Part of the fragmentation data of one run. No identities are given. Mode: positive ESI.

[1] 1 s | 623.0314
pic 287.945 / 5 | pic 289.944 / 7 | pic 290.927 / 5 | pic 291.934 / 5 | pic 329.958 / 5 | pic 331.950 / 12 | pic 333.946 / 4 | pic 351.957 / 9 | pic 353.954 / 6 | pic 393.970 / 25 | pic 395.966 / 6 | pic 413.977 / 16 | pic 415.969 / 14 | pic 455.987 / 24 | pic 457.985 / 7 | pic 475.993 / 29 | pic 477.990 / 42 | pic 478.985 / 7 | pic 540.005 / 100 | pic 541.009 / 12 | pic 558.015 / 35 | pic 623.033 / 96

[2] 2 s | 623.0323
pic 269.936 / 5 | pic 287.948 / 5 | pic 289.938 / 7 | pic 291.941 / 5 | pic 329.957 / 5 | pic 331.954 / 13 | pic 351.957 / 8 | pic 353.955 / 5 | pic 393.968 / 22 | pic 395.964 / 4 | pic 413.976 / 13 | pic 415.974 / 16 | pic 455.986 / 18 | pic 457.983 / 6 | pic 475.994 / 26 | pic 477.987 / 37 | pic 478.984 / 4 | pic 540.007 / 100 | pic 541.010 / 10 | pic 558.016 / 31 | pic 559.018 / 4 | pic 623.034 / 86

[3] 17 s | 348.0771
pic 104.108 / 15 | pic 120.003 / 1 | pic 140.070 / 2 | pic 147.012 / 1 | pic 156.969 / 2 | pic 166.080 / 1 | pic 169.984 / 6 | pic 170.135 / 2 | pic 177.000 / 2 | pic 195.997 / 1 | pic 198.972 / 7 | pic 214.005 / 12 | pic 218.005 / 1 | pic 220.956 / 2 | pic 221.018 / 100 | pic 222.019 / 3 | pic 223.001 / 2 | pic 239.019 / 1 | pic 263.018 / 1 | pic 280.088 / 21 | pic 281.047 / 3 | pic 281.070 / 3

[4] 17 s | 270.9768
pic 99.088 / 5 | pic 104.994 / 17 | pic 130.084 / 6 | pic 135.004 / 100 | pic 137.038 / 11 | pic 140.085 / 9 | pic 144.104 / 7 | pic 154.095 / 5 | pic 160.998 / 7 | pic 198.045 / 5 | pic 203.032 / 5 | pic 203.055 / 10 | pic 204.056 / 6 | pic 210.118 / 5 | pic 214.005 / 8 | pic 225.040 / 7 | pic 255.034 / 5

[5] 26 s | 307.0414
pic 98.095 / 8 | pic 113.021 / 5 | pic 115.019 / 5 | pic 120.090 / 5 | pic 128.106 / 8 | pic 143.027 / 7 | pic 158.041 / 8 | pic 159.110 / 5 | pic 174.044 / 9 | pic 175.031 / 7 | pic 184.099 / 8 | pic 188.058 / 8 | pic 210.101 / 9 | pic 216.042 / 9 | pic 226.105 / 45 | pic 234.056 / 6 | pic 244.116 / 100 | pic 245.118 / 13 | pic 262.129 / 17 | pic 272.110 / 18 | pic 290.121 / 12 | pic 291.144 / 7

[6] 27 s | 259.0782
pic 98.984 / 11 | pic 104.107 / 64 | pic 105.111 / 10 | pic 113.110 / 6 | pic 124.975 / 15 | pic 125.000 / 71 | pic 126.072 / 5 | pic 128.069 / 6 | pic 130.044 / 7 | pic 141.068 / 8 | pic 143.010 / 8 | pic 144.098 / 5 | pic 162.056 / 10 | pic 166.062 / 6 | pic 167.072 / 7 | pic 176.075 / 5 | pic 184.073 / 100 | pic 185.082 / 6 | pic 195.079 / 7 | pic 198.036 / 6 | pic 228.133 / 7

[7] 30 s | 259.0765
pic 104.079 / 5 | pic 104.106 / 58 | pic 106.121 / 4 | pic 121.071 / 4 | pic 125.001 / 64 | pic 127.004 / 3 | pic 128.085 / 4 | pic 150.090 / 4 | pic 156.101 / 4 | pic 175.094 / 4 | pic 177.060 / 4 | pic 182.081 / 4 | pic 183.073 / 4 | pic 184.073 / 100 | pic 185.081 / 13 | pic 239.082 / 4 | pic 244.146 / 4

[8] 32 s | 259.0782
pic 96.048 / 4 | pic 98.981 / 10 | pic 99.104 / 5 | pic 104.091 / 7 | pic 104.108 / 41 | pic 105.114 / 4 | pic 125.001 / 69 | pic 138.066 / 4 | pic 157.001 / 4 | pic 162.994 / 5 | pic 163.059 / 5 | pic 166.064 / 9 | pic 181.097 / 4 | pic 184.024 / 5 | pic 184.072 / 100 | pic 185.080 / 7 | pic 213.970 / 3 | pic 236.030 / 4 | pic 240.115 / 3 | pic 240.143 / 4

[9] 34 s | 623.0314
pic 245.940 / 5 | pic 289.941 / 8 | pic 311.950 / 5 | pic 329.955 / 7 | pic 331.953 / 13 | pic 333.943 / 4 | pic 351.961 / 5 | pic 371.967 / 5 | pic 373.960 / 7 | pic 393.974 / 22 | pic 395.968 / 5 | pic 413.979 / 13 | pic 415.970 / 14 | pic 455.986 / 20 | pic 457.977 / 6 | pic 475.993 / 23 | pic 477.991 / 38 | pic 478.979 / 5 | pic 540.006 / 100 | pic 541.008 / 15 | pic 558.016 / 39 | pic 623.033 / 84

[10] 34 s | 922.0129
pic 167.063 / 3 | pic 175.039 / 3 | pic 203.058 / 3 | pic 280.093 / 12 | pic 316.127 / 3 | pic 434.935 / 3 | pic 550.065 / 3 | pic 568.188 / 3 | pic 810.042 / 3 | pic 920.101 / 3 | pic 922.008 / 100

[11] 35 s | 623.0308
pic 287.952 / 4 | pic 289.944 / 6 | pic 290.923 / 6 | pic 311.947 / 4 | pic 331.951 / 12 | pic 351.953 / 12 | pic 352.940 / 5 | pic 373.964 / 4 | pic 393.968 / 24 | pic 395.969 / 5 | pic 411.983 / 5 | pic 413.972 / 13 | pic 415.970 / 13 | pic 455.984 / 13 | pic 457.986 / 5 | pic 475.989 / 22 | pic 477.989 / 36 | pic 540.006 / 100 | pic 541.002 / 12 | pic 558.015 / 36 | pic 559.014 / 5 | pic 623.030 / 89

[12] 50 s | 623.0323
pic 204.973 / 4 | pic 289.943 / 6 | pic 291.937 / 5 | pic 331.951 / 13 | pic 351.959 / 11 | pic 352.941 / 4 | pic 353.954 / 5 | pic 373.969 / 5 | pic 393.970 / 25 | pic 395.970 / 6 | pic 413.978 / 16 | pic 415.972 / 16 | pic 455.985 / 24 | pic 457.984 / 7 | pic 475.993 / 23 | pic 477.990 / 40 | pic 478.991 / 5 | pic 540.005 / 100 | pic 541.015 / 9 | pic 558.015 / 30 | pic 559.023 / 5 | pic 623.032 / 87

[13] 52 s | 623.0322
pic 287.944 / 6 | pic 289.943 / 10 | pic 290.929 / 6 | pic 329.958 / 6 | pic 331.953 / 16 | pic 333.947 / 6 | pic 351.959 / 12 | pic 353.956 / 7 | pic 373.959 / 6 | pic 393.970 / 29 | pic 413.976 / 17 | pic 415.970 / 16 | pic 455.990 / 23 | pic 457.976 / 7 | pic 475.994 / 27 | pic 477.989 / 46 | pic 478.988 / 7 | pic 540.005 / 100 | pic 541.009 / 14 | pic 558.020 / 42 | pic 559.021 / 5 | pic 623.033 / 99

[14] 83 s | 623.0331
pic 269.936 / 5 | pic 287.948 / 5 | pic 289.941 / 6 | pic 290.927 / 4 | pic 291.936 / 4 | pic 329.958 / 5 | pic 331.954 / 12 | pic 351.960 / 9 | pic 353.953 / 5 | pic 393.968 / 19 | pic 395.967 / 5 | pic 413.975 / 12 | pic 415.973 / 14 | pic 455.987 / 21 | pic 457.980 / 6 | pic 475.990 / 24 | pic 477.990 / 36 | pic 478.989 / 5 | pic 540.006 / 100 | pic 541.005 / 11 | pic 558.016 / 32 | pic 623.032 / 87

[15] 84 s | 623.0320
pic 269.938 / 6 | pic 287.948 / 6 | pic 289.940 / 8 | pic 290.927 / 6 | pic 291.940 / 4 | pic 331.954 / 16 | pic 351.958 / 11 | pic 353.955 / 4 | pic 373.962 / 5 | pic 393.968 / 26 | pic 395.967 / 5 | pic 413.974 / 15 | pic 415.973 / 16 | pic 455.987 / 22 | pic 457.984 / 8 | pic 475.992 / 24 | pic 477.988 / 39 | pic 478.984 / 5 | pic 540.005 / 93 | pic 541.007 / 13 | pic 558.014 / 34 | pic 623.031 / 100

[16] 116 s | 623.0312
pic 269.936 / 4 | pic 287.946 / 4 | pic 289.943 / 8 | pic 291.940 / 4 | pic 331.954 / 12 | pic 333.950 / 5 | pic 351.959 / 10 | pic 352.939 / 4 | pic 353.953 / 6 | pic 393.971 / 23 | pic 413.978 / 16 | pic 415.973 / 17 | pic 416.964 / 5 | pic 455.988 / 20 | pic 457.982 / 5 | pic 475.993 / 24 | pic 477.987 / 38 | pic 478.992 / 5 | pic 540.007 / 100 | pic 541.007 / 12 | pic 558.018 / 38 | pic 623.032 / 90

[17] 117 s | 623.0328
pic 125.993 / 5 | pic 287.945 / 4 | pic 289.942 / 7 | pic 290.925 / 4 | pic 331.953 / 12 | pic 333.943 / 4 | pic 351.959 / 9 | pic 353.955 / 4 | pic 393.970 / 23 | pic 395.964 / 4 | pic 413.978 / 16 | pic 415.974 / 14 | pic 455.987 / 18 | pic 457.984 / 9 | pic 475.992 / 22 | pic 477.990 / 41 | pic 478.983 / 5 | pic 540.007 / 98 | pic 541.012 / 13 | pic 558.018 / 35 | pic 559.017 / 5 | pic 623.031 / 100

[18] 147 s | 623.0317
pic 204.975 / 5 | pic 287.948 / 5 | pic 289.944 / 8 | pic 290.930 / 5 | pic 331.954 / 12 | pic 333.950 / 4 | pic 349.965 / 5 | pic 351.960 / 9 | pic 353.957 / 6 | pic 393.972 / 20 | pic 395.966 / 5 | pic 413.977 / 14 | pic 415.971 / 15 | pic 455.986 / 17 | pic 457.985 / 6 | pic 475.993 / 24 | pic 477.992 / 38 | pic 540.008 / 100 | pic 541.011 / 12 | pic 558.017 / 29 | pic 559.022 / 4 | pic 623.032 / 89

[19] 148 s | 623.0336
pic 247.933 / 4 | pic 269.937 / 6 | pic 289.939 / 7 | pic 290.928 / 5 | pic 329.959 / 4 | pic 331.954 / 15 | pic 351.959 / 11 | pic 353.953 / 5 | pic 373.965 / 5 | pic 393.970 / 24 | pic 395.963 / 5 | pic 413.978 / 19 | pic 415.973 / 13 | pic 455.987 / 23 | pic 457.983 / 6 | pic 475.993 / 26 | pic 477.987 / 38 | pic 478.987 / 4 | pic 540.006 / 100 | pic 541.010 / 14 | pic 558.017 / 31 | pic 623.033 / 86

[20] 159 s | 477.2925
pic 187.112 / 7 | pic 207.041 / 5 | pic 213.121 / 15 | pic 213.164 / 10 | pic 214.136 / 5 | pic 219.083 / 6 | pic 229.099 / 4 | pic 234.057 / 5 | pic 237.066 / 7 | pic 239.173 / 5 | pic 247.091 / 7 | pic 253.088 / 6 | pic 273.082 / 5 | pic 299.174 / 6 | pic 341.201 / 5 | pic 361.016 / 5 | pic 401.197 / 4 | pic 441.284 / 7 | pic 457.274 / 5 | pic 459.276 / 7 | pic 465.169 / 5 | pic 477.296 / 100

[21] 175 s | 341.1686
pic 110.061 / 5 | pic 137.019 / 3 | pic 138.029 / 4 | pic 138.055 / 19 | pic 152.034 / 3 | pic 152.072 / 14 | pic 170.064 / 3 | pic 180.038 / 12 | pic 180.065 / 100 | pic 181.069 / 14 | pic 188.075 / 4 | pic 192.066 / 3 | pic 194.121 / 4 | pic 197.129 / 5 | pic 198.075 / 8 | pic 228.088 / 4 | pic 243.103 / 3 | pic 245.058 / 3 | pic 249.069 / 4 | pic 277.142 / 4 | pic 285.121 / 4 | pic 327.078 / 3

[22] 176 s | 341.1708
pic 110.061 / 4 | pic 126.076 / 4 | pic 126.092 / 5 | pic 137.030 / 4 | pic 137.049 / 4 | pic 138.056 / 20 | pic 152.072 / 12 | pic 171.088 / 4 | pic 173.102 / 4 | pic 180.066 / 100 | pic 181.045 / 6 | pic 181.072 / 8 | pic 184.072 / 6 | pic 197.098 / 4 | pic 198.077 / 5 | pic 217.011 / 4 | pic 228.096 / 4 | pic 235.058 / 3 | pic 269.100 / 4 | pic 327.082 / 5 | pic 339.144 / 5 | pic 339.184 / 4

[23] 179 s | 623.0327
pic 125.992 / 4 | pic 287.946 / 4 | pic 289.942 / 5 | pic 331.953 / 12 | pic 333.944 / 4 | pic 351.960 / 8 | pic 353.955 / 5 | pic 373.965 / 4 | pic 393.970 / 22 | pic 395.966 / 4 | pic 413.978 / 17 | pic 415.970 / 15 | pic 455.985 / 18 | pic 457.981 / 7 | pic 475.994 / 23 | pic 477.987 / 40 | pic 478.984 / 5 | pic 540.005 / 100 | pic 541.007 / 13 | pic 558.015 / 31 | pic 559.024 / 4 | pic 623.031 / 92

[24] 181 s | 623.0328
pic 287.948 / 6 | pic 289.942 / 9 | pic 290.924 / 5 | pic 309.949 / 5 | pic 329.962 / 6 | pic 331.952 / 14 | pic 351.957 / 9 | pic 352.943 / 5 | pic 353.955 / 6 | pic 393.969 / 23 | pic 395.967 / 5 | pic 413.975 / 17 | pic 415.968 / 16 | pic 455.987 / 23 | pic 457.982 / 8 | pic 475.992 / 25 | pic 477.989 / 40 | pic 478.974 / 5 | pic 540.006 / 100 | pic 541.009 / 13 | pic 558.016 / 38 | pic 623.031 / 94

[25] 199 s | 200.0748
pic 98.978 / 20 | pic 107.089 / 29 | pic 112.068 / 26 | pic 115.055 / 24 | pic 126.091 / 100 | pic 127.998 / 27 | pic 136.074 / 26 | pic 139.111 / 69 | pic 149.032 / 35 | pic 161.051 / 32 | pic 162.059 / 28 | pic 167.049 / 27 | pic 174.021 / 38 | pic 175.031 / 23 | pic 176.044 / 32 | pic 177.035 / 28 | pic 182.076 / 23 | pic 182.117 / 20 | pic 186.093 / 29 | pic 189.026 / 21 | pic 190.049 / 26 | pic 192.032 / 92

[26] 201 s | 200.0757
pic 105.071 / 26 | pic 110.060 / 19 | pic 126.091 / 49 | pic 132.054 / 19 | pic 133.083 / 16 | pic 138.087 / 16 | pic 139.092 / 16 | pic 139.113 / 50 | pic 145.103 / 20 | pic 147.024 / 35 | pic 155.075 / 16 | pic 155.133 / 15 | pic 156.062 / 16 | pic 157.045 / 24 | pic 160.084 / 16 | pic 161.030 / 26 | pic 174.025 / 56 | pic 177.024 / 17 | pic 181.068 / 17 | pic 181.116 / 31 | pic 192.033 / 100 | pic 193.037 / 31

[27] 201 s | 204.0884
pic 99.074 / 16 | pic 103.051 / 26 | pic 126.092 / 100 | pic 131.049 / 17 | pic 136.084 / 13 | pic 149.099 / 15 | pic 159.122 / 13 | pic 169.029 / 13 | pic 174.022 / 61 | pic 175.022 / 24 | pic 176.035 / 20 | pic 177.057 / 12 | pic 179.007 / 13 | pic 189.052 / 20 | pic 191.066 / 24 | pic 192.032 / 77 | pic 194.003 / 16 | pic 194.048 / 15 | pic 195.015 / 16 | pic 195.035 / 16 | pic 196.027 / 24 | pic 197.015 / 16

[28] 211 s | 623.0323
pic 184.074 / 7 | pic 287.949 / 5 | pic 289.946 / 7 | pic 291.941 / 6 | pic 329.954 / 6 | pic 331.953 / 9 | pic 351.959 / 8 | pic 353.959 / 4 | pic 373.968 / 4 | pic 393.970 / 20 | pic 395.968 / 5 | pic 413.976 / 14 | pic 415.969 / 14 | pic 455.984 / 17 | pic 457.974 / 5 | pic 475.992 / 20 | pic 477.988 / 33 | pic 540.005 / 100 | pic 541.008 / 11 | pic 558.016 / 31 | pic 559.017 / 5 | pic 623.031 / 95

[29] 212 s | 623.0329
pic 184.072 / 6 | pic 289.942 / 8 | pic 291.935 / 5 | pic 331.954 / 13 | pic 351.961 / 11 | pic 353.955 / 6 | pic 373.960 / 5 | pic 393.969 / 25 | pic 395.963 / 6 | pic 413.974 / 16 | pic 414.965 / 4 | pic 415.972 / 14 | pic 455.987 / 20 | pic 457.983 / 8 | pic 475.992 / 24 | pic 477.989 / 43 | pic 478.989 / 5 | pic 540.006 / 100 | pic 541.007 / 12 | pic 558.015 / 35 | pic 559.026 / 5 | pic 623.030 / 82

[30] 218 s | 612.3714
pic 104.108 / 17 | pic 126.055 / 29 | pic 138.055 / 100 | pic 139.058 / 7 | pic 144.064 / 25 | pic 145.068 / 5 | pic 159.117 / 4 | pic 168.066 / 51 | pic 169.069 / 8 | pic 184.073 / 79 | pic 185.080 / 4 | pic 186.074 / 55 | pic 187.077 / 6 | pic 204.086 / 79 | pic 205.089 / 11 | pic 222.097 / 7 | pic 247.170 / 6 | pic 337.251 / 5 | pic 355.258 / 12 | pic 373.272 / 7 | pic 574.315 / 5 | pic 610.313 / 4

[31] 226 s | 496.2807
pic 145.100 / 33 | pic 171.117 / 28 | pic 184.073 / 44 | pic 185.135 / 29 | pic 197.133 / 34 | pic 199.147 / 69 | pic 209.135 / 96 | pic 211.149 / 55 | pic 213.163 / 100 | pic 223.144 / 33 | pic 227.142 / 55 | pic 241.159 / 38 | pic 319.205 / 27 | pic 321.225 / 26 | pic 335.234 / 63 | pic 337.256 / 35 | pic 339.226 / 40 | pic 349.216 / 34 | pic 367.222 / 41 | pic 396.251 / 35 | pic 410.271 / 36 | pic 428.277 / 27

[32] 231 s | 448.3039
pic 135.082 / 37 | pic 145.099 / 49 | pic 147.116 / 57 | pic 157.104 / 34 | pic 158.078 / 45 | pic 159.115 / 51 | pic 184.075 / 54 | pic 185.131 / 34 | pic 199.143 / 30 | pic 209.130 / 34 | pic 213.163 / 47 | pic 225.165 / 30 | pic 227.141 / 72 | pic 235.166 / 30 | pic 243.133 / 31 | pic 245.151 / 74 | pic 319.240 / 36 | pic 335.231 / 81 | pic 336.238 / 30 | pic 337.254 / 47 | pic 353.243 / 100 | pic 354.247 / 34

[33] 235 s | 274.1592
pic 104.108 / 39 | pic 105.109 / 4 | pic 122.061 / 3 | pic 125.000 / 19 | pic 147.119 / 3 | pic 150.091 / 2 | pic 155.014 / 4 | pic 159.118 / 3 | pic 166.064 / 3 | pic 174.095 / 3 | pic 179.129 / 18 | pic 180.139 / 3 | pic 184.073 / 100 | pic 185.075 / 5 | pic 192.139 / 5 | pic 220.135 / 3 | pic 220.170 / 19 | pic 221.174 / 4 | pic 255.180 / 2 | pic 255.211 / 5 | pic 262.215 / 19 | pic 272.163 / 5

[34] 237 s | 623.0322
pic 125.992 / 4 | pic 184.073 / 5 | pic 269.933 / 4 | pic 287.945 / 5 | pic 289.943 / 8 | pic 331.954 / 11 | pic 351.960 / 8 | pic 353.953 / 5 | pic 393.970 / 23 | pic 395.967 / 4 | pic 413.978 / 14 | pic 415.970 / 15 | pic 455.986 / 19 | pic 457.982 / 6 | pic 475.993 / 24 | pic 477.987 / 39 | pic 478.987 / 5 | pic 540.006 / 100 | pic 541.010 / 14 | pic 558.014 / 34 | pic 559.020 / 4 | pic 623.030 / 100

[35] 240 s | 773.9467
pic 126.022 / 1 | pic 208.063 / 1 | pic 227.142 / 1 | pic 319.241 / 3 | pic 337.251 / 15 | pic 338.254 / 4 | pic 462.265 / 100 | pic 463.268 / 29 | pic 464.266 / 9 | pic 465.270 / 2 | pic 480.275 / 42 | pic 481.279 / 12 | pic 482.277 / 4 | pic 498.286 / 29 | pic 499.290 / 9 | pic 500.289 / 3 | pic 516.297 / 10 | pic 517.301 / 3

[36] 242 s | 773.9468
pic 126.021 / 1 | pic 208.063 / 1 | pic 227.141 / 1 | pic 319.239 / 2 | pic 337.250 / 15 | pic 338.253 / 4 | pic 462.265 / 100 | pic 463.269 / 29 | pic 464.267 / 9 | pic 465.268 / 2 | pic 480.275 / 43 | pic 481.279 / 12 | pic 482.278 / 4 | pic 498.287 / 27 | pic 499.290 / 8 | pic 500.287 / 2 | pic 516.297 / 10 | pic 517.300 / 3

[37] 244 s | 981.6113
pic 319.239 / 4 | pic 337.250 / 21 | pic 338.253 / 6 | pic 412.282 / 36 | pic 413.286 / 11 | pic 430.292 / 35 | pic 431.296 / 10 | pic 448.303 / 9 | pic 449.307 / 2 | pic 462.265 / 100 | pic 463.269 / 29 | pic 464.266 / 8 | pic 466.313 / 12 | pic 467.317 / 4 | pic 480.275 / 38 | pic 481.279 / 11 | pic 482.277 / 3 | pic 498.286 / 22 | pic 499.290 / 6 | pic 500.288 / 2 | pic 516.296 / 9 | pic 517.300 / 3

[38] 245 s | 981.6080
pic 319.240 / 4 | pic 337.250 / 22 | pic 338.253 / 6 | pic 412.282 / 37 | pic 413.285 / 12 | pic 430.293 / 33 | pic 431.297 / 9 | pic 448.303 / 8 | pic 449.303 / 2 | pic 462.265 / 100 | pic 463.268 / 29 | pic 464.267 / 9 | pic 465.267 / 2 | pic 466.315 / 11 | pic 467.319 / 3 | pic 480.276 / 38 | pic 481.280 / 12 | pic 482.277 / 3 | pic 498.286 / 21 | pic 499.288 / 6 | pic 516.298 / 7 | pic 517.299 / 2

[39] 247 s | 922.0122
pic 126.024 / 1 | pic 138.055 / 1 | pic 159.118 / 1 | pic 319.235 / 2 | pic 337.251 / 8 | pic 338.260 / 3 | pic 352.158 / 1 | pic 404.259 / 2 | pic 405.205 / 2 | pic 462.263 / 40 | pic 463.268 / 9 | pic 464.263 / 4 | pic 480.215 / 2 | pic 480.279 / 9 | pic 481.278 / 3 | pic 482.265 / 1 | pic 498.288 / 5 | pic 499.295 / 2 | pic 516.299 / 2 | pic 678.002 / 1 | pic 789.971 / 2 | pic 922.015 / 100

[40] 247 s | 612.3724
pic 126.056 / 23 | pic 127.054 / 5 | pic 138.056 / 96 | pic 139.056 / 9 | pic 144.067 / 46 | pic 168.067 / 61 | pic 169.069 / 10 | pic 184.074 / 60 | pic 185.072 / 6 | pic 186.076 / 66 | pic 187.081 / 7 | pic 189.161 / 6 | pic 201.162 / 8 | pic 204.085 / 100 | pic 205.091 / 7 | pic 337.238 / 7 | pic 338.263 / 5 | pic 355.263 / 7 | pic 462.268 / 10 | pic 516.191 / 6 | pic 552.199 / 5 | pic 610.349 / 5

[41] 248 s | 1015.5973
pic 309.256 / 4 | pic 337.251 / 11 | pic 338.255 / 3 | pic 355.262 / 11 | pic 356.267 / 3 | pic 373.273 / 3 | pic 462.265 / 56 | pic 463.270 / 17 | pic 464.278 / 20 | pic 465.282 / 7 | pic 480.276 / 71 | pic 481.280 / 22 | pic 482.283 / 8 | pic 483.281 / 2 | pic 496.272 / 2 | pic 498.286 / 100 | pic 499.289 / 30 | pic 500.289 / 10 | pic 501.290 / 2 | pic 516.298 / 5 | pic 520.268 / 15 | pic 521.270 / 4

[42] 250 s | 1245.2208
pic 480.276 / 7 | pic 481.280 / 2 | pic 498.287 / 100 | pic 499.290 / 29 | pic 500.290 / 10 | pic 501.291 / 2 | pic 995.574 / 20 | pic 996.576 / 13 | pic 997.579 / 7 | pic 998.584 / 2

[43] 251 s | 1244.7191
pic 480.275 / 7 | pic 481.282 / 2 | pic 498.287 / 100 | pic 499.290 / 29 | pic 500.289 / 10 | pic 501.291 / 2 | pic 995.573 / 21 | pic 996.576 / 13 | pic 997.576 / 6 | pic 998.581 / 2

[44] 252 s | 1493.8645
pic 466.313 / 2 | pic 480.273 / 7 | pic 481.280 / 2 | pic 498.287 / 100 | pic 499.292 / 30 | pic 500.288 / 9 | pic 501.293 / 2 | pic 520.269 / 3 | pic 963.602 / 2 | pic 964.615 / 1 | pic 995.574 / 15 | pic 996.579 / 8 | pic 997.578 / 4 | pic 998.580 / 2 | pic 1018.563 / 1 | pic 1033.528 / 2

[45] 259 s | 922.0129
pic 208.065 / 2 | pic 215.177 / 1 | pic 321.257 / 3 | pic 328.159 / 2 | pic 339.263 / 3 | pic 385.112 / 2 | pic 385.156 / 3 | pic 403.167 / 9 | pic 404.166 / 2 | pic 464.116 / 2 | pic 464.142 / 2 | pic 464.281 / 97 | pic 465.215 / 2 | pic 465.284 / 28 | pic 466.241 / 2 | pic 466.284 / 6 | pic 482.289 / 20 | pic 483.293 / 3 | pic 500.302 / 14 | pic 501.303 / 2 | pic 789.997 / 3 | pic 922.013 / 100

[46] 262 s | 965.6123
pic 335.232 / 2 | pic 337.251 / 7 | pic 339.264 / 4 | pic 410.271 / 3 | pic 412.283 / 23 | pic 413.287 / 8 | pic 428.278 / 6 | pic 429.280 / 2 | pic 430.292 / 17 | pic 431.293 / 6 | pic 446.286 / 5 | pic 447.292 / 2 | pic 448.301 / 8 | pic 449.310 / 2 | pic 464.281 / 100 | pic 465.286 / 28 | pic 466.290 / 10 | pic 467.280 / 2 | pic 482.293 / 14 | pic 483.298 / 5 | pic 500.300 / 10 | pic 501.306 / 3

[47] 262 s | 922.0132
pic 126.024 / 1 | pic 145.102 / 1 | pic 204.085 / 2 | pic 300.122 / 1 | pic 321.256 / 2 | pic 339.259 / 5 | pic 369.231 / 1 | pic 382.198 / 1 | pic 387.236 / 1 | pic 405.175 / 2 | pic 464.164 / 3 | pic 464.282 / 78 | pic 465.286 / 21 | pic 466.246 / 3 | pic 466.285 / 5 | pic 482.296 / 12 | pic 483.299 / 4 | pic 500.301 / 10 | pic 501.294 / 2 | pic 677.998 / 2 | pic 789.983 / 2 | pic 922.011 / 100

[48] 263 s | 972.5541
pic 126.021 / 1 | pic 321.257 / 1 | pic 339.267 / 4 | pic 354.169 / 1 | pic 464.281 / 100 | pic 465.285 / 27 | pic 466.284 / 8 | pic 467.281 / 1 | pic 482.294 / 15 | pic 483.293 / 4 | pic 484.294 / 1 | pic 500.302 / 10 | pic 501.302 / 3

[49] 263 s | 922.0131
pic 126.022 / 1 | pic 208.058 / 1 | pic 321.258 / 1 | pic 328.161 / 1 | pic 339.266 / 4 | pic 354.165 / 1 | pic 368.188 / 1 | pic 405.178 / 2 | pic 464.188 / 6 | pic 464.283 / 93 | pic 465.223 / 4 | pic 465.286 / 24 | pic 466.284 / 4 | pic 467.291 / 1 | pic 480.279 / 1 | pic 482.292 / 14 | pic 483.295 / 3 | pic 500.305 / 9 | pic 501.313 / 3 | pic 677.976 / 2 | pic 789.990 / 3 | pic 922.013 / 100

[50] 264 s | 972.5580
pic 126.022 / 1 | pic 208.063 / 1 | pic 215.174 / 1 | pic 339.267 / 6 | pic 340.258 / 1 | pic 354.171 / 2 | pic 382.206 / 2 | pic 464.279 / 100 | pic 465.285 / 34 | pic 466.281 / 10 | pic 467.290 / 2 | pic 482.207 / 1 | pic 482.292 / 15 | pic 483.294 / 4 | pic 484.292 / 1 | pic 500.304 / 12 | pic 501.309 / 3

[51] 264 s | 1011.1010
pic 462.267 / 3 | pic 464.282 / 100 | pic 465.284 / 32 | pic 466.245 / 3 | pic 466.285 / 8 | pic 467.290 / 3 | pic 480.272 / 6 | pic 482.291 / 48 | pic 483.296 / 14 | pic 484.296 / 4 | pic 498.288 / 6 | pic 500.302 / 82 | pic 501.305 / 27 | pic 502.301 / 7 | pic 504.276 / 6 | pic 522.285 / 82 | pic 523.216 / 3 | pic 523.290 / 22 | pic 524.286 / 6 | pic 999.607 / 14 | pic 1000.614 / 8 | pic 1001.602 / 3

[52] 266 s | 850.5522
pic 211.143 / 2 | pic 215.180 / 2 | pic 321.253 / 2 | pic 328.159 / 2 | pic 339.240 / 2 | pic 339.269 / 6 | pic 357.282 / 2 | pic 397.274 / 4 | pic 464.282 / 100 | pic 465.284 / 30 | pic 466.282 / 5 | pic 482.295 / 10 | pic 483.276 / 2 | pic 486.262 / 3 | pic 500.299 / 7 | pic 501.305 / 3 | pic 504.273 / 11 | pic 505.277 / 2 | pic 520.259 / 2 | pic 522.286 / 8 | pic 523.286 / 2 | pic 808.010 / 4

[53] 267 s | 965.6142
pic 337.251 / 4 | pic 339.269 / 4 | pic 355.261 / 2 | pic 400.283 / 4 | pic 412.283 / 16 | pic 413.286 / 5 | pic 428.277 / 7 | pic 429.282 / 2 | pic 430.293 / 37 | pic 431.296 / 10 | pic 446.290 / 3 | pic 448.303 / 13 | pic 449.309 / 4 | pic 464.281 / 100 | pic 465.284 / 31 | pic 466.295 / 11 | pic 467.294 / 2 | pic 467.315 / 3 | pic 482.292 / 17 | pic 483.294 / 5 | pic 500.301 / 13 | pic 501.306 / 4

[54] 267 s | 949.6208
pic 126.023 / 2 | pic 229.158 / 1 | pic 321.249 / 1 | pic 328.153 / 2 | pic 339.266 / 7 | pic 340.270 / 3 | pic 354.167 / 2 | pic 412.281 / 2 | pic 428.278 / 2 | pic 430.282 / 2 | pic 464.283 / 100 | pic 465.169 / 1 | pic 465.286 / 27 | pic 466.286 / 9 | pic 467.273 / 2 | pic 482.291 / 14 | pic 483.297 / 4 | pic 484.290 / 2 | pic 500.251 / 1 | pic 500.301 / 8 | pic 501.308 / 4 | pic 622.037 / 2

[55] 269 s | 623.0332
pic 269.936 / 6 | pic 289.943 / 8 | pic 290.924 / 5 | pic 329.958 / 4 | pic 331.953 / 11 | pic 351.958 / 9 | pic 353.954 / 4 | pic 373.964 / 5 | pic 393.971 / 21 | pic 395.966 / 5 | pic 413.974 / 13 | pic 415.970 / 13 | pic 455.985 / 23 | pic 457.983 / 6 | pic 475.992 / 19 | pic 477.987 / 39 | pic 478.980 / 4 | pic 540.005 / 100 | pic 541.007 / 11 | pic 558.017 / 31 | pic 559.025 / 4 | pic 623.032 / 93

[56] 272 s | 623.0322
pic 269.937 / 4 | pic 287.947 / 4 | pic 289.945 / 6 | pic 290.930 / 4 | pic 329.960 / 4 | pic 331.954 / 13 | pic 333.951 / 4 | pic 351.959 / 8 | pic 353.958 / 4 | pic 393.969 / 21 | pic 395.967 / 5 | pic 413.978 / 12 | pic 415.972 / 14 | pic 455.987 / 20 | pic 457.981 / 8 | pic 475.992 / 23 | pic 477.990 / 37 | pic 478.983 / 5 | pic 540.006 / 100 | pic 541.010 / 12 | pic 558.016 / 32 | pic 623.032 / 87

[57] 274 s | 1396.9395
pic 337.253 / 1 | pic 412.283 / 13 | pic 413.286 / 4 | pic 430.293 / 27 | pic 431.297 / 8 | pic 432.300 / 1 | pic 448.304 / 28 | pic 449.307 / 8 | pic 450.311 / 1 | pic 466.315 / 100 | pic 467.318 / 28 | pic 468.321 / 5 | pic 931.627 / 60 | pic 932.630 / 36 | pic 933.633 / 11 | pic 934.638 / 2

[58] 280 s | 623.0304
pic 287.945 / 4 | pic 289.943 / 6 | pic 290.926 / 5 | pic 331.952 / 11 | pic 333.948 / 5 | pic 351.958 / 8 | pic 353.956 / 5 | pic 393.969 / 21 | pic 395.966 / 5 | pic 413.976 / 12 | pic 414.300 / 5 | pic 415.971 / 14 | pic 455.988 / 20 | pic 457.987 / 5 | pic 475.994 / 22 | pic 477.989 / 38 | pic 478.984 / 5 | pic 540.004 / 97 | pic 541.009 / 12 | pic 558.016 / 31 | pic 559.020 / 4 | pic 623.031 / 100

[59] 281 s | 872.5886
pic 158.081 / 3 | pic 199.146 / 1 | pic 213.162 / 1 | pic 227.145 / 2 | pic 255.208 / 1 | pic 257.220 / 2 | pic 319.242 / 5 | pic 320.244 / 2 | pic 337.253 / 25 | pic 338.256 / 6 | pic 412.283 / 100 | pic 413.285 / 28 | pic 414.291 / 5 | pic 430.293 / 53 | pic 431.298 / 15 | pic 432.301 / 2 | pic 446.284 / 1 | pic 448.302 / 16 | pic 449.307 / 4 | pic 464.284 / 3 | pic 466.315 / 13 | pic 467.319 / 4

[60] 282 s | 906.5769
pic 126.022 / 2 | pic 337.253 / 4 | pic 339.270 / 6 | pic 340.269 / 2 | pic 353.249 / 2 | pic 354.272 / 2 | pic 371.256 / 3 | pic 372.285 / 2 | pic 412.283 / 11 | pic 413.286 / 3 | pic 430.292 / 6 | pic 431.300 / 2 | pic 444.277 / 1 | pic 446.290 / 8 | pic 448.312 / 1 | pic 464.280 / 100 | pic 465.284 / 30 | pic 466.283 / 10 | pic 482.292 / 16 | pic 483.298 / 3 | pic 500.300 / 10 | pic 501.306 / 3

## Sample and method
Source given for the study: animalia
Acquired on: maXis
Preparation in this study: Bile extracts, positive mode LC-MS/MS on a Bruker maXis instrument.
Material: bile
Method: positive mode LC-MS/MS, maXis
Dataset: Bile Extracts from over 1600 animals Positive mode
